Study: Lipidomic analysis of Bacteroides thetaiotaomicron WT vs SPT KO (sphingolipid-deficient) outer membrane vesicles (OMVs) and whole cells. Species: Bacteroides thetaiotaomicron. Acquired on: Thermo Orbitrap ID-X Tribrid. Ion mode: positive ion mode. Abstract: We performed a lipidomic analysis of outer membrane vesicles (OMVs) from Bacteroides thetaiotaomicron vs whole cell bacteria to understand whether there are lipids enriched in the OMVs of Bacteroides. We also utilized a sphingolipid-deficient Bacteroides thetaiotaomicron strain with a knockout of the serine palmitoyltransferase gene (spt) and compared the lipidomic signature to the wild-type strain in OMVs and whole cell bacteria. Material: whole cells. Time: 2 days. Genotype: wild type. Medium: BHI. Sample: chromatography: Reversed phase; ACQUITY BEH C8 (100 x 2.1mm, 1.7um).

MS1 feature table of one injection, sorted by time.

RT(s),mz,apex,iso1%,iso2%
224,455.225,8.9e4,24,-
224,237.185,8.0e4,-,-
224,299.162,2.1e5,26,-
224,242.284,1.8e5,-,-
224,339.155,1.7e5,-,-
224,254.211,1.0e5,18,-
224,415.141,1.0e5,-,-
224,680.349,8.9e4,39,-
224,235.169,7.7e4,-,-
224,370.332,1.5e5,-,-
224,572.401,1.4e5,29,-
224,706.328,8.7e4,38,-
224,429.281,7.9e4,-,-
225,286.274,1.1e5,20,-
225,259.190,9.0e4,-,-
225,987.405,8.5e4,62,-
225,415.212,7.6e4,-,-
225,330.300,7.5e4,-,-
225,263.201,7.5e4,-,-
225,449.149,3.0e5,19,-
225,273.206,1.5e5,12,-
225,228.269,9.9e4,-,-
225,466.176,9.2e4,-,-
225,267.157,8.9e4,-,-
225,415.246,8.6e4,-,-
226,910.428,2.1e5,46,16
226,406.353,2.0e5,26,-
226,443.264,9.0e4,32,-
226,246.243,3.0e5,13,-
226,585.252,1.4e5,27,-
226,580.297,1.2e5,27,-
226,256.300,8.3e4,-,-
226,335.221,7.9e4,-,-
226,494.405,4.6e5,26,-
226,367.188,4.6e5,21,5
226,450.379,3.9e5,24,-
226,384.215,3.7e5,14,-
226,268.225,3.4e5,12,-
226,362.233,1.4e5,26,-
226,243.196,1.4e5,-,-
226,364.282,1.1e5,-,-
226,349.094,1.1e5,-,-
226,838.407,1.0e5,44,-
226,228.232,9.8e4,-,-
226,478.301,9.6e4,36,-
226,287.123,8.0e4,-,-
226,406.197,7.8e4,-,-
226,371.076,7.4e4,-,-
227,353.230,4.5e5,19,-
227,538.431,3.7e5,30,-
227,295.227,3.3e5,22,-
227,381.225,2.4e5,23,-
227,225.149,2.3e5,15,-
227,243.159,2.0e5,12,-
227,265.141,1.5e5,-,-
227,354.262,1.4e5,21,-
227,313.237,1.2e5,-,-
227,253.180,1.0e5,-,-
227,680.349,9.3e4,-,-
227,309.170,8.8e4,-,-
227,368.301,8.5e4,-,-
227,396.296,7.7e4,-,-
227,558.421,5.6e5,28,7
227,432.368,3.0e5,26,-
227,324.287,3.0e5,19,-
227,543.260,3.0e5,51,-
227,582.458,2.8e5,41,-
227,1068.486,2.2e5,64,27
227,626.484,1.9e5,35,-
227,284.295,1.4e5,17,-
227,670.510,1.3e5,-,-
227,534.747,9.5e4,53,-
227,766.386,8.1e4,-,-
227,266.284,7.5e4,-,-
228,230.248,5.4e5,13,-
228,307.248,5.0e5,17,-
228,478.265,4.4e5,21,-
228,254.211,2.3e5,-,-
228,296.220,1.4e5,-,-
228,516.208,4.9e5,25,12
228,276.196,2.2e5,17,-
228,996.465,1.7e5,46,-
228,483.220,1.2e5,-,-
228,792.365,8.6e4,-,-
228,521.164,7.5e4,-,-
228,298.274,5.5e5,15,-
228,596.437,3.8e5,23,-
228,306.246,3.8e5,-,-
228,328.228,3.4e5,21,-
228,316.285,3.4e5,21,-
228,362.327,2.0e5,-,-
228,435.235,1.3e5,-,-
228,385.050,1.3e5,-,-
228,518.332,1.2e5,28,50
228,694.364,1.1e5,-,-
228,357.225,1.0e5,-,-
228,378.924,9.8e4,-,-
228,387.047,8.9e4,-,-
228,364.908,7.6e4,-,-
228,433.046,7.5e4,-,-
